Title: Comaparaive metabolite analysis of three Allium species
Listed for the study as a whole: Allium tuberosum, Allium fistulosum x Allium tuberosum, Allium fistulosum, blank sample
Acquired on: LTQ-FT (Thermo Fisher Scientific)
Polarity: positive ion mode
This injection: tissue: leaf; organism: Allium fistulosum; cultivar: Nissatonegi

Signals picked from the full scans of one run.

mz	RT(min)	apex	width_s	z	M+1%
625.275	40.15	1.6e4	31	-	-
380.023	40.15	1.3e4	64	-	-
811.878	40.15	1.2e4	20	-	-
610.257	40.15	1.0e4	14	-	-
558.920	40.18	3.2e4	49	-	-
684.087	40.18	1.6e4	11	-	-
1118.687	40.18	1.2e4	16	1	107
376.021	40.18	1.1e4	11	-	-
315.089	40.21	3.8e4	24	-	-
378.028	40.21	1.9e4	18	-	-
253.086	40.21	1.5e4	22	-	-
540.621	40.21	1.1e4	16	-	-
469.354	40.24	6.1e4	62	-	-
464.134	40.24	3.1e4	13	-	-
266.233	40.24	2.8e4	94	-	-
318.093	40.24	1.0e4	14	-	-
235.183	40.27	4.2e4	7	-	-
609.310	40.27	2.0e4	87	-	-
224.014	40.27	1.1e4	23	-	-
554.185	40.27	1.0e4	18	-	-
380.036	40.33	2.1e4	20	-	-
378.028	40.33	2.0e4	38	-	-
389.105	40.36	2.2e4	27	-	-
811.376	40.36	1.9e4	35	-	-
568.192	40.36	1.5e4	32	-	-
223.015	40.36	1.4e4	18	-	-
612.290	40.36	1.2e4	9	-	-
613.165	40.39	2.0e4	71	-	-
540.603	40.39	1.6e4	16	-	-
297.137	40.39	1.4e4	11	-	-
280.248	40.39	1.2e4	14	-	-
236.164	40.39	1.1e4	9	-	-
224.012	40.45	7.1e4	38	-	-
515.035	40.48	1.7e4	16	-	-
512.273	40.48	1.7e4	75	-	-
625.276	40.48	1.5e4	30	-	-
811.388	40.48	1.3e4	9	2	75
377.046	40.48	1.2e4	18	-	-
610.294	40.54	3.8e4	40	-	-
249.206	40.54	3.7e4	92	-	-
812.419	40.54	2.4e4	107	-	-
555.175	40.54	2.3e4	49	-	-
628.215	40.54	1.4e4	12	-	-
1101.733	40.54	1.1e4	18	-	-
464.130	40.56	6.7e4	95	-	-
538.149	40.56	2.8e4	83	-	-
376.032	40.56	2.6e4	42	-	-
1101.666	40.56	1.9e4	43	-	-
315.081	40.56	1.3e4	48	-	-
757.110	40.59	1.8e4	98	-	-
414.010	40.66	1.5e4	28	-	-
1119.696	40.66	1.0e4	12	-	-
389.100	40.69	1.4e4	88	-	-
537.143	40.72	2.3e4	19	-	-
406.138	40.72	1.6e4	28	-	-
391.284	40.72	1.6e4	24	-	-
446.254	40.78	4.5e4	10	-	-
649.385	40.78	4.1e4	10	-	-
308.001	40.78	3.3e4	112	-	-
515.137	40.78	3.1e4	10	-	-
253.086	40.78	1.5e4	27	-	-
280.248	40.78	1.5e4	21	-	-
241.074	40.78	1.2e4	19	-	-
380.042	40.78	1.0e4	42	-	-
790.243	40.82	4.5e4	11	-	-
556.163	40.82	4.3e4	11	-	-
296.609	40.82	4.3e4	11	-	-
792.240	40.82	4.2e4	11	1	56
1023.458	40.82	2.5e4	10	1	85
469.346	40.82	1.0e4	10	-	-
315.089	40.85	5.1e4	69	-	-
463.137	40.85	2.5e4	40	-	-
316.088	40.85	1.9e4	74	-	-
810.903	40.88	8.0e4	19	-	-
541.282	40.88	3.5e4	72	-	-
378.040	40.91	3.8e4	15	-	-
1123.596	40.91	1.7e4	13	-	-
532.349	40.94	5.8e4	11	-	-
615.247	40.94	5.0e4	10	-	-
285.124	40.94	3.4e4	8	-	-
378.029	40.94	2.2e4	45	-	-
305.637	40.94	1.5e4	8	-	-
1140.655	40.97	1.8e4	39	-	-
823.357	41.07	5.0e4	11	1	38
397.310	41.07	2.9e4	8	-	-
466.127	41.07	1.6e4	37	-	-
1101.664	41.07	1.5e4	23	-	-
450.719	41.10	3.5e4	11	-	-
507.272	41.10	2.3e4	13	-	-
415.321	41.10	2.1e4	8	-	-
555.183	41.10	1.0e4	15	-	-
723.448	41.13	1.6e4	17	-	-
224.012	41.17	6.7e4	28	-	-
811.372	41.17	1.5e4	22	-	-
811.454	41.17	1.1e4	21	-	-
406.138	41.20	1.2e4	23	-	-
1123.640	41.20	1.1e4	13	-	-
297.082	41.26	4.5e4	147	-	-
470.357	41.26	2.1e4	134	-	-
389.102	41.26	1.8e4	28	-	-
318.093	41.26	1.5e4	13	-	-
376.032	41.29	3.0e4	84	-	-
315.097	41.32	8.1e4	9	-	-
380.037	41.32	2.5e4	61	-	-
609.241	41.32	1.8e4	42	-	-
540.938	41.32	1.7e4	33	-	-
811.386	41.32	1.7e4	53	-	-
378.039	41.35	3.8e4	24	-	-
308.000	41.35	3.0e4	22	-	-
684.087	41.38	1.6e4	55	-	-
555.183	41.38	1.0e4	13	-	-
489.037	41.41	2.6e4	109	-	-
345.282	41.41	1.8e4	85	-	-
392.109	41.41	1.6e4	58	-	-
482.154	41.41	1.5e4	36	-	-
818.414	41.45	1.2e4	11	-	-
315.081	41.45	9.8e3	23	-	-
483.050	41.51	1.5e4	20	-	-
810.877	41.54	3.5e4	84	-	-
810.469	41.54	1.3e4	10	-	-
515.322	41.57	6.5e4	11	-	-
454.293	41.57	6.5e4	11	-	-
315.088	41.57	4.4e4	9	-	-
532.349	41.57	1.9e4	9	-	-
540.604	41.57	1.8e4	10	-	-
378.028	41.60	2.0e4	14	-	-
1101.663	41.60	1.8e4	10	-	-
377.046	41.60	1.0e4	19	-	-
599.420	41.62	5.2e4	18	-	-
512.273	41.62	1.6e4	57	-	-
612.175	41.65	1.1e4	16	-	-
379.043	41.65	1.1e4	7	-	-
236.180	41.65	1.0e4	38	-	-
315.088	41.68	5.2e4	18	-	-
810.382	41.68	4.0e4	159	-	-
264.090	41.68	2.9e4	103	-	-
470.357	41.68	1.9e4	31	-	-
628.207	41.68	1.5e4	12	-	-
380.025	41.68	1.4e4	14	-	-
463.142	41.68	1.4e4	18	-	-
390.104	41.71	1.3e4	28	-	-
317.138	41.74	3.6e4	11	-	-
925.413	41.74	3.2e4	11	-	-
317.096	41.74	1.7e4	118	-	-
613.175	41.74	1.2e4	16	-	-
249.206	41.77	3.6e4	56	-	-
391.109	41.80	6.8e4	264	-	-
465.127	41.80	6.4e4	112	1	24
380.022	41.80	1.5e4	29	-	-
496.340	41.83	7.3e4	13	1	49
338.109	41.83	2.9e4	122	-	-
389.101	41.83	1.1e4	44	-	-
810.371	41.86	3.7e4	20	-	-
309.998	41.86	3.4e4	23	-	-
628.181	41.86	1.5e4	15	-	-
520.138	41.86	1.5e4	66	-	-
818.915	41.86	1.4e4	17	-	-
297.137	41.86	9.9e3	28	-	-
810.902	41.89	8.3e4	24	-	-
480.157	41.92	6.2e4	210	-	-
297.084	41.92	3.4e4	13	-	-
1120.730	41.95	1.6e4	24	-	-
378.039	41.98	4.0e4	15	-	-
811.374	41.98	1.8e4	107	-	-
609.320	41.98	1.3e4	26	-	-
391.284	41.98	1.2e4	55	-	-
224.012	42.02	5.9e4	51	-	-
682.091	42.05	5.9e4	197	1	34
297.082	42.05	4.2e4	35	-	-
628.219	42.05	1.3e4	10	-	-
830.129	42.05	1.2e4	33	-	-
315.081	42.05	1.2e4	39	-	-
380.037	42.08	1.9e4	26	-	-
811.387	42.08	1.8e4	26	-	-
578.311	42.08	1.5e4	46	-	-
625.277	42.11	1.5e4	21	-	-
317.086	42.14	1.1e4	22	-	-
541.281	42.17	4.4e4	28	-	-
378.029	42.17	2.0e4	29	-	-
466.128	42.17	1.6e4	27	-	-
391.109	42.20	7.7e4	65	-	-
236.184	42.20	7.0e4	24	-	-
1102.703	42.20	6.8e4	986	-	-
409.031	42.20	2.2e4	18	-	-
1101.667	42.20	2.0e4	13	-	-
399.046	42.20	1.2e4	16	-	-
1132.740	42.23	3.8e4	79	-	-
830.129	42.23	1.3e4	18	-	-
410.033	42.23	1.2e4	11	-	-
512.274	42.23	1.1e4	7	-	-
538.149	42.26	4.0e4	79	-	-
537.142	42.26	2.4e4	56	-	-
563.056	42.26	1.4e4	51	-	-
1102.737	42.26	1.1e4	16	-	-
236.184	42.29	6.4e4	20	-	-
389.102	42.29	1.9e4	12	-	-
591.069	42.29	1.3e4	29	-	-
304.634	42.29	1.1e4	23	-	-
756.109	42.32	3.9e4	172	-	-
297.137	42.35	1.4e4	11	-	-
